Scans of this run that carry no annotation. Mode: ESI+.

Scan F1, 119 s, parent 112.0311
75.0089 (13),
84.0168 (22),
90.0182 (17),
90.9444 (3),
93.0208 (100),
94.0235 (8),
97.0094 (3),
97.0223 (4),
99.0213 (40),
100.9799 (3),
102.0310 (5),
103.0150 (7),
112.0286 (86)

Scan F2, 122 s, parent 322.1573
124.0519 (5),
128.0656 (4),
149.0101 (7),
149.9924 (4),
154.9833 (5),
169.0103 (4),
177.0090 (4),
178.0737 (5),
178.1336 (4),
182.0832 (8),
188.0709 (4),
228.9933 (5),
229.0201 (21),
230.0209 (5),
231.0133 (6),
234.1127 (6),
235.9669 (4),
246.9857 (5),
249.0079 (4),
261.0386 (4),
283.0903 (4),
301.0495 (7),
303.1417 (100),
303.2247 (4),
304.0874 (4),
304.1436 (10),
314.1699 (5),
322.1585 (37)

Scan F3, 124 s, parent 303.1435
84.0849 (8),
86.0978 (7),
91.0515 (7),
97.9989 (7),
121.0603 (7),
129.1008 (6),
140.0667 (6),
150.0707 (6),
150.0891 (11),
152.0895 (8),
175.0357 (8),
197.1173 (7),
199.1824 (6),
202.0158 (15),
209.0676 (7),
214.1093 (6),
219.0034 (9),
223.9466 (6),
229.0615 (10),
232.0388 (6),
236.0958 (7),
244.1089 (10),
276.0575 (7),
284.1844 (6),
285.0828 (8),
295.1537 (9),
301.2135 (9),
303.1412 (100)

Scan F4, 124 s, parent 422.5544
86.0942 (38),
116.9332 (40),
127.0395 (41),
130.9999 (76),
134.9931 (40),
149.0135 (100),
153.0025 (35),
167.0142 (40),
185.0371 (48),
185.0731 (34),
191.0872 (37),
202.0696 (35),
219.0761 (48),
236.9917 (35),
244.9213 (40),
274.1544 (48),
277.1581 (34),
307.1222 (56),
307.9566 (43),
318.9247 (34),
331.9492 (55),
332.1803 (39),
354.9578 (39),
377.0121 (73),
385.9706 (39),
389.1764 (34),
398.0273 (43),
420.1967 (66)

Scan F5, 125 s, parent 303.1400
86.0964 (6),
105.0673 (13),
111.0478 (7),
115.0505 (8),
129.0990 (8),
150.0850 (10),
151.0975 (12),
158.1162 (6),
161.0637 (13),
164.1060 (8),
166.0836 (7),
168.0829 (6),
177.0894 (7),
197.0743 (7),
204.0318 (12),
214.0746 (9),
217.1150 (9),
218.1180 (8),
227.1249 (8),
227.1732 (10),
230.9422 (6),
237.0096 (7),
241.0436 (8),
247.1235 (7),
267.1961 (8),
283.8325 (7),
289.1567 (7),
303.1433 (100)

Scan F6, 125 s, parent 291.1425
83.0616 (6),
114.0551 (9),
115.0512 (9),
121.0344 (10),
134.0528 (8),
144.1225 (13),
149.0696 (10),
159.0614 (6),
163.0942 (6),
177.1128 (7),
183.0696 (7),
197.0472 (8),
207.1184 (10),
211.0384 (6),
211.0704 (9),
217.0585 (11),
232.1331 (8),
234.1772 (7),
244.0834 (7),
244.1281 (8),
246.1237 (6),
247.1476 (7),
254.0507 (8),
258.0737 (9),
259.1115 (14),
271.1998 (9),
286.1504 (7),
291.1425 (100)

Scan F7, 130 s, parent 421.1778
89.0628 (26),
98.9846 (23),
127.0397 (27),
134.0639 (31),
149.0119 (75),
167.0214 (51),
214.1494 (21),
243.0905 (23),
244.9330 (26),
257.0762 (26),
265.9370 (25),
272.0978 (25),
285.1419 (21),
287.9503 (21),
310.0612 (23),
328.0727 (28),
340.1268 (24),
345.0970 (27),
363.1217 (29),
367.0098 (27),
376.1751 (36),
376.7157 (21),
377.0143 (39),
382.9294 (27),
393.1868 (50),
402.1758 (32),
419.1956 (24),
421.1748 (100)

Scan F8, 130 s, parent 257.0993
84.0432 (3),
112.0280 (4),
124.0660 (5),
131.0024 (6),
137.0234 (2),
143.0647 (3),
149.0148 (11),
162.0904 (4),
181.0876 (3),
184.9895 (10),
189.0332 (2),
203.0000 (6),
222.0891 (3),
223.0506 (10),
227.9953 (7),
232.9804 (4),
239.1024 (4),
242.1657 (5),
255.1546 (3),
255.1780 (4),
257.1011 (100)

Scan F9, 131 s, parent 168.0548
86.9419 (18),
110.0346 (9),
111.0231 (8),
117.0366 (10),
121.0160 (14),
121.0780 (8),
123.0906 (10),
126.0434 (11),
126.9716 (8),
142.0371 (10),
143.9966 (10),
147.0379 (11),
151.0337 (12),
163.0111 (7),
168.0538 (100)

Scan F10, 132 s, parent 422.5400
107.0824 (16),
114.0702 (23),
131.0036 (47),
144.0847 (17),
147.0859 (18),
149.0130 (56),
159.1150 (19),
167.0197 (48),
202.0859 (17),
214.1069 (15),
227.0842 (17),
229.9229 (17),
246.9182 (28),
251.0196 (16),
259.0561 (16),
265.9490 (16),
274.9320 (16),
285.9539 (18),
310.0240 (16),
327.1971 (19),
331.0601 (19),
343.1843 (19),
362.0842 (16),
376.0853 (17),
377.0146 (100),
377.1149 (18),
386.0227 (18),
420.1555 (28)

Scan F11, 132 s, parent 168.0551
84.9603 (10),
91.0226 (4),
122.0113 (4),
123.0931 (3),
126.0435 (12),
126.9707 (3),
135.0517 (4),
139.0532 (8),
146.0426 (6),
148.0585 (21),
151.0233 (3),
153.0081 (5),
155.0471 (7),
163.0283 (3),
166.0819 (3),
168.0560 (100)

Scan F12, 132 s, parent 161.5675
91.0211 (13),
95.0264 (6),
114.9894 (4),
118.9987 (5),
122.0418 (9),
126.0426 (16),
135.0490 (9),
137.0132 (11),
139.0520 (100),
142.0308 (6),
143.0022 (6),
145.0157 (8),
148.0581 (39)

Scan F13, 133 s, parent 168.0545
87.9631 (2),
100.0292 (3),
124.0898 (2),
126.0427 (14),
133.0187 (3),
133.0345 (3),
135.0272 (2),
135.9652 (2),
139.0515 (12),
144.9531 (2),
147.0368 (3),
148.0093 (4),
148.0578 (7),
149.0046 (2),
155.0438 (2),
158.9507 (2),
161.9763 (2),
168.0548 (100)

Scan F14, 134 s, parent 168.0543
84.9594 (5),
91.0245 (6),
97.0234 (6),
113.0370 (6),
126.0435 (11),
132.9802 (4),
138.9860 (4),
139.0536 (23),
141.0520 (6),
143.9962 (5),
146.0417 (11),
148.0551 (13),
155.0510 (6),
168.0546 (100)

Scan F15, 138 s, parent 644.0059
116.0753 (8),
169.9801 (9),
181.0978 (8),
214.0902 (8),
227.1209 (8),
252.0237 (12),
287.0472 (9),
288.0736 (8),
294.1152 (8),
309.6947 (14),
314.0886 (9),
316.1958 (8),
344.9903 (16),
351.0542 (7),
361.0941 (8),
390.7988 (7),
391.9836 (9),
403.9456 (7),
412.1248 (8),
433.4611 (13),
538.4939 (8),
540.4960 (11),
540.9960 (8),
553.0972 (8),
626.2184 (7),
641.2932 (10),
642.2138 (9),
644.0132 (100)

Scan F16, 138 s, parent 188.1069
84.0155 (12),
116.9653 (9),
123.9459 (9),
128.9541 (11),
130.0792 (8),
134.9751 (6),
143.9948 (6),
144.0819 (8),
145.9285 (7),
164.9852 (24),
167.0225 (7),
170.0562 (6),
171.0580 (8),
182.1172 (8),
182.9974 (8),
188.1077 (100)

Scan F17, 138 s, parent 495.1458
126.9668 (6),
167.0683 (7),
171.0820 (9),
202.1504 (9),
213.0563 (8),
215.0384 (6),
215.0625 (6),
233.0137 (6),
239.0107 (7),
241.0197 (7),
270.8199 (6),
279.0934 (9),
285.0081 (7),
297.0598 (7),
320.1936 (10),
351.0202 (9),
357.1420 (6),
375.2085 (12),
378.1454 (7),
386.1060 (9),
401.2246 (7),
403.1495 (7),
412.1760 (7),
476.1263 (6),
492.2102 (8),
493.1646 (9),
493.2286 (11),
495.1472 (100)

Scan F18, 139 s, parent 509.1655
97.0758 (8),
149.0165 (6),
151.0178 (7),
171.0296 (7),
176.0389 (7),
177.0510 (6),
183.0313 (6),
211.0910 (6),
226.0895 (6),
226.1428 (9),
233.0668 (7),
244.0356 (6),
246.0394 (8),
254.0329 (9),
263.0820 (9),
264.0675 (6),
285.0674 (6),
310.1904 (9),
320.0904 (6),
327.1934 (6),
343.1736 (7),
349.1833 (8),
395.1388 (8),
412.0793 (8),
422.1567 (7),
482.7234 (8),
507.2263 (10),
509.1628 (100)

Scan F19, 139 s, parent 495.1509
123.0694 (5),
167.1523 (5),
195.0584 (5),
250.8798 (6),
252.0497 (7),
253.0794 (5),
257.0790 (7),
264.0898 (5),
270.1646 (5),
273.0681 (6),
288.1563 (6),
305.0887 (6),
306.8787 (7),
309.1204 (5),
317.1104 (5),
356.0663 (5),
375.2043 (14),
377.9862 (5),
390.0065 (6),
415.6914 (5),
416.2001 (5),
446.7515 (5),
455.5212 (5),
476.2681 (5),
492.2426 (6),
493.1638 (6),
493.2389 (12),
495.1518 (100)

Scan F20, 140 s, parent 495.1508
102.0574 (7),
113.0618 (5),
134.1074 (7),
137.0222 (7),
148.0940 (5),
167.0326 (7),
214.0697 (8),
223.0672 (5),
233.1329 (6),
268.1227 (6),
279.0961 (7),
310.0511 (7),
314.0977 (5),
334.0572 (6),
345.1553 (6),
361.9755 (6),
375.2060 (12),
386.0279 (7),
393.1792 (6),
404.1695 (6),
418.1630 (7),
420.1223 (9),
428.1376 (7),
469.0548 (7),
492.2141 (5),
493.1735 (22),
493.2350 (6),
495.1485 (100)

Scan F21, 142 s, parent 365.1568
305.1612 (5),
363.1621 (75),
365.1574 (100)

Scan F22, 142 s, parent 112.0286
75.0102 (20),
75.0424 (3),
82.9812 (6),
84.0164 (19),
90.0159 (17),
93.0214 (100),
97.0231 (4),
98.8641 (3),
99.0201 (35),
99.0783 (4),
102.0257 (12),
103.0188 (4),
112.0279 (56)

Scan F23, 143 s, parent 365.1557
305.1571 (14),
306.1617 (4),
363.1626 (100),
365.1591 (31)

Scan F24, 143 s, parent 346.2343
89.0597 (44),
90.0628 (3),
133.0856 (42),
134.0890 (4),
177.1122 (20),
178.1150 (2),
183.0785 (5),
221.1385 (5),
239.1493 (4),
283.1749 (3),
327.2013 (100),
328.2042 (29),
329.2060 (5),
344.2267 (6)

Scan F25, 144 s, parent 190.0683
98.9663 (2),
101.0635 (5),
113.9560 (2),
115.9599 (3),
120.0275 (3),
126.0443 (5),
132.9576 (4),
135.0518 (4),
137.0138 (3),
139.0524 (7),
142.0377 (6),
145.0151 (4),
146.0754 (2),
148.0574 (4),
150.9693 (2),
151.0242 (4),
152.0623 (6),
160.0535 (5),
161.0655 (26),
167.9783 (3),
169.0009 (4),
178.9915 (2),
181.0382 (3),
190.0665 (100)

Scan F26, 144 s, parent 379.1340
89.0580 (2),
136.0782 (3),
147.0453 (3),
167.0861 (3),
191.9846 (3),
208.0556 (3),
223.0647 (4),
229.1532 (3),
231.0318 (3),
233.0640 (4),
233.0983 (4),
236.0418 (3),
237.0410 (3),
246.1597 (3),
247.0757 (3),
247.1405 (2),
256.0532 (3),
265.0991 (3),
277.0965 (7),
291.1172 (5),
308.8829 (3),
317.3573 (2),
319.1379 (10),
321.1245 (3),
372.1424 (3),
377.0797 (3),
377.1420 (80),
379.1318 (100)

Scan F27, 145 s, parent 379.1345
163.0252 (3),
181.0341 (3),
181.1166 (2),
200.1124 (3),
261.1365 (2),
291.1063 (2),
318.9325 (2),
319.1373 (22),
320.1473 (4),
377.1407 (100),
379.1352 (41)

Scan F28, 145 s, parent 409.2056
98.0985 (5),
126.0839 (4),
129.0527 (5),
144.1010 (4),
155.0592 (5),
164.0991 (5),
173.0803 (5),
193.0819 (6),
200.1444 (7),
209.2056 (4),
230.1472 (10),
300.3416 (5),
323.1933 (7),
334.1325 (5),
352.0372 (5),
353.2087 (5),
371.2191 (12),
372.2040 (5),
389.2213 (6),
390.1709 (5),
390.2211 (7),
391.1942 (30),
392.1987 (15),
405.0135 (4),
407.1269 (5),
407.1796 (14),
407.2434 (13),
409.2017 (100)

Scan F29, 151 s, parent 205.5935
89.0592 (7),
114.1261 (3),
115.0068 (2),
117.0406 (3),
119.0001 (3),
124.9890 (3),
126.0432 (8),
130.0498 (3),
133.0486 (4),
133.1033 (3),
139.0526 (17),
143.0651 (4),
145.0165 (20),
148.0586 (7),
149.9748 (3),
160.0739 (2),
161.0112 (10),
161.0654 (54),
163.0046 (2),
163.0298 (25),
167.0647 (3),
179.0214 (4),
181.0397 (12),
183.0404 (3),
183.0780 (100),
184.0810 (3),
189.0442 (6),
195.0219 (3)

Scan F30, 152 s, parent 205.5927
85.0660 (3),
113.0324 (4),
116.9833 (3),
119.0031 (3),
119.0782 (5),
121.0346 (4),
126.0441 (18),
137.0127 (3),
138.0438 (4),
139.0512 (17),
143.0032 (6),
146.0196 (7),
147.0591 (5),
148.0556 (8),
159.0731 (5),
160.0448 (4),
161.0647 (90),
163.0280 (35),
164.0296 (6),
171.0326 (8),
174.0779 (7),
175.0553 (4),
181.0396 (10),
183.0773 (100),
184.0818 (6),
189.0444 (14),
196.0853 (4),
204.0699 (4)

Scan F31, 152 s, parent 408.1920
349.1823 (67),
350.1887 (13),
408.1922 (100)

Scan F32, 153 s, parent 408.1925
349.1846 (58),
350.1866 (6),
408.1924 (100)

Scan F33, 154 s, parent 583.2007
124.0716 (4),
142.9415 (5),
156.0130 (5),
162.0625 (5),
174.9415 (5),
190.0790 (5),
216.1071 (6),
221.0723 (5),
250.1125 (5),
267.0764 (9),
269.0881 (6),
304.0444 (5),
311.2099 (5),
353.0623 (4),
378.1057 (5),
393.2181 (5),
434.1078 (5),
463.2484 (17),
481.2797 (5),
483.2719 (8),
508.1505 (5),
558.0102 (6),
566.2410 (6),
567.2637 (5),
580.1218 (5),
580.1705 (6),
580.2596 (5),
583.2028 (100)

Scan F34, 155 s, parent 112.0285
75.0099 (4),
75.0450 (2),
84.0160 (35),
90.0133 (5),
93.0206 (100),
98.0046 (3),
99.0204 (42),
102.0276 (14),
106.0264 (4),
106.9642 (2),
112.0290 (96)

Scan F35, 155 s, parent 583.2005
95.0477 (10),
133.0848 (9),
140.0720 (8),
146.0886 (10),
148.0614 (8),
153.0327 (9),
182.0150 (8),
187.0035 (8),
239.0849 (15),
241.0746 (11),
244.9318 (9),
258.0735 (9),
308.0906 (9),
358.0928 (8),
365.1892 (9),
369.0394 (8),
387.0406 (10),
418.9872 (8),
427.1024 (8),
449.1472 (14),
462.9996 (11),
463.2482 (32),
464.2440 (8),
487.8608 (9),
545.1607 (9),
566.1986 (14),
567.2801 (11),
583.2050 (100)

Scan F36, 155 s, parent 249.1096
86.0962 (7),
87.0440 (6),
108.0553 (10),
116.9617 (5),
157.0970 (9),
165.9798 (6),
168.0821 (8),
179.0714 (6),
186.0683 (10),
187.0836 (8),
189.0917 (12),
197.0694 (9),
200.0272 (10),
207.0986 (11),
209.0636 (9),
211.0844 (9),
211.1231 (6),
218.0457 (10),
218.0815 (6),
219.0195 (10),
220.0981 (6),
222.0589 (7),
222.9460 (7),
232.1386 (7),
249.1113 (100)

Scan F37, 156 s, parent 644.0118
97.0275 (10),
177.0361 (9),
224.9984 (13),
246.0641 (8),
253.0757 (8),
272.1397 (11),
331.8860 (11),
335.0427 (12),
341.8843 (9),
396.0993 (9),
400.1985 (9),
414.1446 (10),
460.1429 (11),
466.1753 (9),
468.1983 (10),
481.2659 (42),
482.2620 (9),
506.6026 (10),
521.1548 (12),
549.1932 (10),
549.3138 (12),
555.0873 (10),
599.5776 (9),
640.3145 (19),
641.2430 (34),
641.3196 (20),
642.2305 (11),
644.0052 (100)

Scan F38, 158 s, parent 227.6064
85.0662 (8),
89.0601 (5),
117.0413 (4),
119.0017 (3),
126.0438 (4),
139.0517 (10),
145.0170 (9),
147.0494 (3),
148.0569 (6),
149.0976 (3),
161.0671 (41),
163.0259 (31),
166.9220 (3),
174.0779 (6),
177.0458 (4),
181.0407 (12),
183.0778 (54),
183.2127 (3),
189.0422 (9),
196.0832 (7),
196.9880 (3),
203.7616 (3),
205.0557 (3),
205.0911 (100),
206.0926 (4),
207.0550 (34),
209.1207 (3),
225.0637 (7)

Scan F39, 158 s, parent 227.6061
89.0611 (5),
116.0366 (2),
117.0339 (2),
126.0444 (11),
135.0529 (2),
139.0522 (9),
145.0165 (9),
148.0528 (4),
152.0621 (2),
160.0529 (5),
161.0654 (48),
163.0284 (22),
170.0733 (2),
174.0754 (8),
181.0384 (17),
183.0783 (36),
188.9462 (2),
189.0433 (15),
191.1086 (2),
205.0407 (8),
205.0912 (100),
207.0558 (28),
208.0566 (3),
209.0588 (3),
209.1183 (3),
225.0598 (8),
226.0923 (2)

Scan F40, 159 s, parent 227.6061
96.0762 (5),
100.9883 (3),
119.9753 (3),
130.9980 (4),
139.0505 (6),
145.0634 (4),
145.9855 (5),
148.0584 (8),
150.0517 (4),
153.8808 (8),
160.9223 (7),
161.0672 (44),
163.0281 (35),
167.0201 (4),
172.1127 (3),
174.0725 (10),
181.0401 (11),
183.0796 (36),
189.0446 (15),
191.0451 (3),
196.0850 (12),
205.0415 (4),
205.0918 (100),
206.0962 (6),
207.0539 (36),
211.1183 (5),
225.0663 (10)

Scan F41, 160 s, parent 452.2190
393.2089 (47),
394.2133 (7),
452.2188 (100)

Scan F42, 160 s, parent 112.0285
75.0111 (29),
84.0161 (11),
86.9747 (9),
88.9570 (9),
90.0151 (32),
93.0194 (95),
97.0209 (12),
99.0199 (44),
102.0242 (16),
106.0293 (9),
108.0268 (8),
112.0287 (100)

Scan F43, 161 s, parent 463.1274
89.0598 (4),
103.0385 (19),
147.0617 (4),
161.0263 (6),
177.1114 (8),
188.0171 (4),
191.0949 (7),
205.0168 (22),
206.0183 (9),
223.0275 (49),
241.0386 (57),
259.0446 (8),
279.0560 (5),
297.0646 (100),
298.0687 (12),
315.0748 (85),
317.0953 (4),
338.0822 (4),
371.2310 (4),
407.1839 (15),
408.1971 (5),
443.2121 (11),
445.1607 (4),
460.1868 (6),
460.2397 (7),
461.1463 (4),
461.2422 (4),
461.3145 (4)

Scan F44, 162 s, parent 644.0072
134.0922 (8),
141.1255 (9),
174.1138 (11),
187.0092 (13),
205.0194 (8),
223.0277 (9),
229.0317 (8),
275.0461 (8),
291.0702 (10),
309.9671 (10),
311.0496 (10),
313.0089 (9),
318.1509 (14),
335.1505 (8),
341.1240 (9),
344.2629 (10),
347.9426 (8),
352.0883 (8),
456.2088 (9),
468.4777 (10),
486.2378 (9),
488.2052 (11),
509.1537 (9),
564.3842 (10),
586.1007 (9),
641.2036 (10),
642.3817 (10),
644.0120 (100)

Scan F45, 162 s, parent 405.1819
98.0619 (12),
147.0614 (7),
155.0014 (7),
164.9890 (18),
172.0412 (7),
179.0821 (8),
183.0644 (7),
195.0799 (8),
208.0029 (12),
220.9871 (11),
224.1263 (7),
239.0986 (8),
241.0975 (9),
246.7935 (10),
255.0912 (8),
267.1152 (7),
285.1281 (29),
286.1323 (9),
298.1296 (8),
334.0980 (8),
347.1360 (9),
359.1730 (21),
362.1274 (13),
370.1335 (7),
372.1857 (9),
387.1636 (8),
403.2020 (8),
405.1817 (100)

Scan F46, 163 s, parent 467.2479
133.0851 (2),
160.0757 (2),
163.0603 (3),
164.0712 (3),
167.0201 (2),
178.0121 (3),
199.1019 (3),
205.0559 (3),
238.1236 (3),
244.0614 (3),
258.0841 (3),
259.1095 (3),
277.1185 (3),
281.1075 (3),
315.0684 (3),
324.0705 (3),
342.1122 (3),
346.0716 (3),
346.1147 (3),
353.0955 (3),
363.1894 (3),
407.1907 (11),
408.1903 (3),
435.1764 (3),
464.1744 (3),
464.2489 (4),
465.1931 (46),
467.2480 (100)

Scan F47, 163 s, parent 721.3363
95.0510 (12),
154.0358 (10),
260.0561 (10),
269.9290 (15),
281.0630 (11),
301.0378 (9),
308.1061 (12),
331.1842 (14),
353.0522 (13),
357.1197 (10),
367.1259 (12),
375.1836 (9),
409.0973 (14),
437.2341 (21),
439.1860 (10),
481.2625 (16),
483.2134 (14),
484.1203 (9),
526.3012 (16),
532.1911 (9),
563.0516 (13),
571.2521 (14),
589.9796 (11),
608.2985 (10),
615.2648 (11),
649.2132 (11),
654.1248 (12),
721.3420 (100)

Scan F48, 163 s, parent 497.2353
495.1765 (2),
495.2413 (69),
497.2354 (100)

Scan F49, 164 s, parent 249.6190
89.0603 (5),
126.0467 (8),
133.0890 (4),
139.0515 (14),
141.0585 (3),
145.0171 (12),
148.0551 (6),
161.0653 (53),
163.0277 (37),
163.0559 (3),
174.0744 (7),
175.0817 (5),
181.0375 (8),
183.0787 (15),
184.0782 (6),
187.0388 (3),
189.0443 (21),
194.0384 (4),
196.0894 (5),
205.0914 (54),
207.0553 (34),
213.0355 (3),
218.1008 (5),
225.0654 (8),
227.1042 (100),
232.2657 (4),
233.0697 (31),
241.1158 (3)

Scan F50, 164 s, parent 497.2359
451.2232 (1),
495.2434 (54),
497.2357 (100)

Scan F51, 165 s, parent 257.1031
79.0358 (5),
97.1019 (4),
112.0361 (5),
131.0025 (5),
134.0303 (4),
138.0307 (17),
147.0384 (58),
148.9672 (4),
157.8265 (4),
159.0498 (4),
160.0465 (6),
160.9046 (5),
161.0424 (4),
174.0711 (8),
179.0001 (6),
179.9987 (4),
182.0587 (27),
204.0692 (15),
205.0138 (16),
205.0818 (5),
222.0166 (4),
223.0439 (8),
229.0952 (4),
235.0904 (14),
240.2027 (5),
247.1034 (6),
249.0433 (14),
257.1030 (100)

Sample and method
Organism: Homo sapiens
Mass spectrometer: maXis
Preparation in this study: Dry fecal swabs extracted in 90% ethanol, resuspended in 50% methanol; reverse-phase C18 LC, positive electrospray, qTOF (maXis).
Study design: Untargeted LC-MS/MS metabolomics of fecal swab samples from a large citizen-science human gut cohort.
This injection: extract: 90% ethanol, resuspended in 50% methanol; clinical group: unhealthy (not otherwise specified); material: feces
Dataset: AmericanGut3K dataset
